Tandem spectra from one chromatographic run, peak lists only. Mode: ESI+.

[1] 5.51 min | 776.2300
776.2294 (100), 355.0699 (43), 371.1015 (36), 445.1194 (23), 429.0875 (21), 741.1912 (16), 281.0513 (15), 503.1069 (15), 341.0186 (15), 223.0622 (6), 297.0839 (6), 266.9984 (6), 519.1412 (4), 415.0355 (3), 299.0593 (2), 207.0306 (2), 359.0250 (2), 389.1127 (2), 221.0770 (1), 167.0541 (1), 147.0669 (1), 73.0478 (1), 285.0164 (1), 149.0432 (1), 725.1663 (1)

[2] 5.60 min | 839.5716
579.5340 (100), 839.5741 (16), 822.5466 (11), 449.3515 (3)

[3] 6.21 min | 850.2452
790.5002 (100), 850.2548 (58), 355.0693 (24), 371.0997 (15), 445.1228 (14), 429.0898 (13), 815.2073 (12), 789.4941 (10), 341.0150 (8), 281.0523 (6), 267.0010 (5), 791.5060 (5), 734.4866 (4), 580.5312 (3), 327.2875 (3), 463.2074 (2), 223.0640 (2), 297.0862 (2), 503.1076 (2), 577.1187 (2), 519.1194 (2), 359.0201 (2), 328.2924 (1), 503.0864 (1), 221.0875 (1), 285.0114 (1), 519.2434 (1)

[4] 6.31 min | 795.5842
579.5330 (100), 778.5577 (14), 795.5797 (11), 262.0513 (2)

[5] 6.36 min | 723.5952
723.5992 (100), 664.5251 (28), 540.5333 (14), 510.5244 (2), 516.5125 (1), 534.5235 (1)

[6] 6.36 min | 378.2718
378.2747 (100), 369.2671 (78), 256.9676 (45), 257.9616 (40), 162.9400 (29), 264.2655 (18), 184.0686 (15), 284.9712 (14), 82.0622 (5), 240.0293 (4), 118.9186 (3)

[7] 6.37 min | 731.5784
723.5967 (100), 664.5230 (35), 680.4999 (31), 540.5374 (23), 556.5048 (19), 184.0682 (7), 534.5211 (6), 722.5956 (6), 724.6100 (3), 516.5104 (2), 663.5325 (2)

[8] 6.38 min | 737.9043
708.0364 (100), 516.5157 (83), 534.5242 (77), 517.5134 (74), 737.9070 (50), 535.5274 (45), 680.4896 (43), 697.4626 (38), 556.5057 (35), 708.5332 (31), 707.5305 (27), 534.5024 (27), 735.2049 (22), 708.0108 (22), 698.4784 (22), 707.0319 (21), 535.5064 (20), 294.2799 (20), 696.4662 (19), 470.3094 (18), 270.2758 (15), 518.5168 (14), 470.8065 (13), 681.4973 (12), 518.5348 (10), 184.0686 (10), 735.5302 (10), 667.4756 (9)

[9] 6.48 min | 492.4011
102.1278 (100), 492.4054 (32), 475.2961 (32), 363.1737 (18), 419.2362 (13), 307.1088 (9), 251.0492 (6), 60.0839 (3), 397.0734 (2), 411.0956 (1), 325.2088 (1), 88.1133 (1), 475.1825 (1)

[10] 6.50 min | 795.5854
579.5344 (100), 795.5776 (16), 778.5573 (14), 262.0492 (2), 700.2808 (2), 253.2509 (1)

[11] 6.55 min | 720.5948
720.5977 (100), 184.0730 (27), 185.0764 (11), 186.0768 (9), 579.5261 (1), 313.1451 (1), 717.5820 (1), 187.0820 (1), 702.5930 (1), 149.0231 (1), 391.2819 (1)

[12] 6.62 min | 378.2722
378.2711 (100), 257.9668 (55), 256.9662 (44), 162.9446 (17), 369.2667 (16), 274.9738 (13), 275.9717 (9), 361.0988 (8), 317.9911 (8), 246.1563 (7), 336.0012 (6), 180.9577 (4), 282.9910 (4), 86.0983 (2), 141.0793 (1), 88.1129 (1)

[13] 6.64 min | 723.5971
723.5986 (100), 664.5261 (29), 540.5353 (12), 721.2841 (2), 516.5137 (2), 510.5297 (2), 534.5175 (1), 540.5069 (1), 706.4758 (1), 184.0734 (1)

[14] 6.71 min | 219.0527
98.9768 (100), 158.9982 (28), 159.0313 (28), 56.9663 (6), 158.0125 (6), 54.9875 (2)

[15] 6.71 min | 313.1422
149.0231 (100), 313.1399 (62), 91.0549 (57), 205.0769 (29), 179.1084 (7)

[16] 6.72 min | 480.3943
88.1141 (100), 89.1167 (83), 480.3914 (47), 390.9933 (26), 281.0508 (17), 90.1194 (3)

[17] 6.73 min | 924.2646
924.2715 (100), 355.0691 (35), 371.1039 (27), 445.1170 (26), 429.0857 (23), 889.2334 (17), 341.0214 (12), 281.0511 (10), 267.0008 (5), 503.1083 (5), 223.0604 (5), 285.0007 (3), 841.1235 (3), 651.1484 (2), 295.1053 (2), 889.1879 (1), 340.9892 (1), 297.0786 (1), 577.1352 (1), 147.0658 (1), 519.1239 (1)

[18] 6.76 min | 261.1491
158.9944 (100), 98.9757 (88), 159.9970 (59), 141.0037 (42), 220.0513 (39), 140.0058 (35), 178.0090 (29), 99.9801 (29), 160.0318 (22), 139.9967 (10), 219.0538 (7), 159.0415 (6)

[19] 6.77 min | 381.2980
381.2982 (100), 260.9651 (32), 172.9453 (21), 214.9927 (14), 154.9320 (9), 214.9523 (6), 172.9342 (3)

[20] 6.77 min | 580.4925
563.4719 (100), 580.4970 (100), 275.1619 (54), 517.4651 (38), 293.1729 (25), 247.1670 (21), 257.1555 (13), 229.1574 (12), 149.0963 (9), 311.1854 (9), 191.1080 (8), 219.1016 (5), 517.4325 (5), 215.1401 (4), 461.3959 (4), 265.1749 (3), 563.5075 (3), 213.1584 (2), 201.1678 (2), 187.1430 (2), 159.1141 (2), 189.1234 (2), 231.1758 (2), 113.1336 (2), 201.1524 (1), 173.0911 (1)

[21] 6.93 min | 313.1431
149.0242 (100), 91.0552 (64), 313.1447 (41), 205.0870 (22), 239.0690 (11), 300.9676 (6), 191.0974 (3), 234.9040 (3), 271.9321 (2), 194.1276 (1)

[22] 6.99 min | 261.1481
98.9762 (100), 158.9959 (52), 141.0029 (47), 160.0005 (45), 140.0035 (24), 99.9765 (15), 201.0210 (14), 159.0440 (12), 177.0028 (10), 54.9885 (10), 160.0356 (10), 220.0531 (9), 220.0693 (9), 157.0134 (7), 142.0363 (7), 117.9855 (6), 159.0297 (6), 178.0032 (5), 116.9841 (3), 99.0048 (2)

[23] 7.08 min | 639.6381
639.6378 (100), 88.1130 (59), 534.5240 (26), 552.5355 (11), 264.2689 (10), 504.5155 (2), 282.2755 (2), 516.5121 (2), 252.2721 (1)

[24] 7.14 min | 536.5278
536.5325 (100), 265.2711 (39), 266.2750 (23), 264.2673 (19), 518.5129 (10), 284.2799 (5), 281.0540 (5), 282.2798 (5), 283.2810 (4), 253.2738 (3), 503.0999 (2), 441.1310 (2), 506.5280 (2), 501.2152 (1), 270.2849 (1), 252.2718 (1), 415.0325 (1), 519.1414 (1), 82.0645 (1), 147.0672 (1), 69.0726 (1), 97.1026 (1), 81.0772 (1), 146.1538 (1)

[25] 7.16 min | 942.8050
534.5248 (100), 552.5336 (46), 264.2685 (14), 516.5153 (6), 942.8049 (3), 282.2783 (2), 504.5171 (1)

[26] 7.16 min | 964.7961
574.5172 (100), 964.7898 (45), 413.2662 (17)

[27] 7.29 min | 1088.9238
537.3949 (100), 1088.9232 (38), 574.5186 (20)

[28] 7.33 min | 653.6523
102.1292 (100), 536.5187 (53), 554.5105 (40), 534.5034 (31), 413.2693 (13), 264.2659 (10), 536.5341 (10), 253.2696 (3)

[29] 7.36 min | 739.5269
739.5354 (100), 579.5349 (25), 586.2198 (9), 680.4857 (6), 556.5222 (4), 556.4990 (3), 574.5104 (3), 680.5195 (2), 543.1678 (2), 463.2187 (2), 543.1905 (2), 445.2090 (2), 599.2092 (1), 718.0059 (1), 715.4204 (1), 715.4695 (1), 580.5341 (1), 568.2211 (1), 413.2620 (1), 525.1739 (1), 561.2074 (1), 537.4007 (1)

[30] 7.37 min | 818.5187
758.5002 (100), 818.5256 (41), 715.4571 (16), 776.5115 (8), 445.2021 (6), 506.2567 (4), 488.2495 (3), 432.2211 (3), 733.4755 (2), 161.9631 (1), 463.2120 (1), 327.2911 (1), 221.9802 (1)

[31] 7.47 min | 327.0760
327.0791 (100), 152.0606 (25), 98.9832 (6), 251.0380 (5)

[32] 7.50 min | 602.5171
602.5185 (100), 88.1119 (68), 212.1223 (34), 212.1129 (5)

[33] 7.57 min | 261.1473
98.9808 (100), 177.0112 (29), 141.0037 (26), 201.0580 (20), 159.0021 (9)

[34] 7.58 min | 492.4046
102.1281 (100), 363.1663 (38), 475.3022 (35), 492.3978 (31), 419.2373 (19), 307.1090 (19), 475.2785 (9), 251.0494 (9), 251.0303 (2), 88.1135 (2), 60.0820 (2)

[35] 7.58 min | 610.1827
610.1791 (100), 355.0706 (53), 281.0492 (15), 400.9822 (10), 267.0010 (9), 221.0852 (7), 489.0520 (5), 415.0298 (5), 326.9642 (4), 285.0111 (3), 415.0464 (2), 73.0487 (2), 147.0611 (2), 371.0966 (1), 268.9836 (1), 147.0707 (1), 577.1189 (1), 341.0190 (1)

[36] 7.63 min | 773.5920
762.5975 (100), 773.5827 (22), 725.5128 (21), 184.0731 (20), 601.5172 (6), 579.5377 (5), 111.0929 (5), 146.9812 (3), 763.5880 (3), 492.3477 (2), 455.2448 (2), 762.5414 (2), 492.3387 (1), 766.6050 (1), 765.5905 (1), 579.5130 (1)

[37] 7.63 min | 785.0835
725.5072 (100), 601.5161 (64), 785.0835 (58), 579.5330 (33), 726.5112 (26), 146.9813 (20), 602.5178 (10), 455.2538 (4), 580.5334 (3), 514.3203 (3), 602.4965 (3)

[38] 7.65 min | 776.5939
768.6077 (100), 776.5967 (88), 716.4551 (23), 725.5086 (19), 579.5367 (15), 601.5159 (9), 709.5417 (8), 585.5422 (8), 445.2077 (5), 699.3902 (4), 579.5104 (3), 725.5347 (2), 114.0687 (2), 498.3563 (2), 146.9753 (2)

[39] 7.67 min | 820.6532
762.5972 (100), 184.0727 (18), 820.6481 (13)

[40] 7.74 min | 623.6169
623.6177 (100), 233.0788 (10), 59.0619 (6), 88.1129 (3), 575.7052 (3), 271.1141 (2), 59.0687 (1), 545.2932 (1), 59.0739 (1), 59.0826 (1)

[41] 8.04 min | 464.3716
74.0977 (100), 102.1341 (33), 447.4169 (20), 171.1439 (6)

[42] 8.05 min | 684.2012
684.2021 (100), 429.0891 (32), 341.0186 (20), 355.0701 (12), 221.0843 (6), 281.0515 (3), 266.9978 (3), 400.9841 (2), 359.0284 (2), 207.0320 (2), 147.0642 (2), 295.1003 (1), 73.0476 (1), 489.0500 (1), 475.0019 (1), 324.9837 (1), 415.0373 (1), 225.0403 (1), 149.0446 (1), 651.1454 (1)

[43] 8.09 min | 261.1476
98.9763 (100), 99.9796 (36), 141.0020 (35), 158.9966 (33), 159.0329 (26), 139.9993 (26), 159.9998 (20), 177.0057 (9), 141.0454 (8), 201.0219 (8), 201.0620 (7), 160.0368 (6), 201.0359 (3), 54.9865 (3), 56.9714 (2), 220.0614 (2), 98.9984 (1)

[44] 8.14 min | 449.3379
59.0620 (100), 449.3405 (74), 88.1220 (1)

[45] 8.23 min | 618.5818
88.1119 (100), 618.5845 (58), 391.2838 (7), 228.2782 (5), 88.0777 (3)

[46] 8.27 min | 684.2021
684.2047 (100), 429.0907 (26), 341.0195 (19), 355.0733 (10), 221.0863 (5), 281.0502 (3), 266.9995 (3), 207.0342 (2), 359.0321 (2), 400.9796 (2), 147.0653 (1), 489.0588 (1), 326.9677 (1), 73.0457 (1), 295.1073 (1), 223.0687 (1), 445.1154 (1), 445.1288 (1), 563.0900 (1), 624.2953 (1), 225.0440 (1), 149.0454 (1), 474.9930 (1), 295.0942 (1), 285.0053 (1), 433.1963 (1)

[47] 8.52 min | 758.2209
758.2214 (100), 281.0512 (18), 503.1078 (14), 429.0894 (10), 341.0184 (9), 355.0694 (6), 415.0374 (6), 221.0833 (4), 299.0614 (2), 147.0655 (2), 326.9675 (2), 207.0310 (2), 295.1028 (1), 266.9992 (1), 359.0297 (1), 149.0446 (1), 474.9997 (1), 369.1234 (1)

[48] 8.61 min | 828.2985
828.2997 (100), 88.1130 (36), 768.5975 (4)

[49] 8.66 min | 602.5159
602.5168 (100), 88.1131 (88), 212.1174 (52)

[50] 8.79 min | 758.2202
758.2227 (100), 281.0515 (18), 503.1077 (13), 429.0904 (9), 341.0197 (7), 415.0379 (7), 355.0679 (5), 221.0853 (3), 326.9673 (2), 299.0636 (2), 147.0654 (2), 207.0323 (1), 359.0331 (1), 400.9857 (1), 453.5348 (1), 475.0038 (1), 149.0461 (1), 267.0014 (1)

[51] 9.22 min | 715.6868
715.6780 (100), 59.0616 (43), 325.3312 (7), 324.3252 (1)

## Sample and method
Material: lipid standards
Method: positive mode
Run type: standard
Study: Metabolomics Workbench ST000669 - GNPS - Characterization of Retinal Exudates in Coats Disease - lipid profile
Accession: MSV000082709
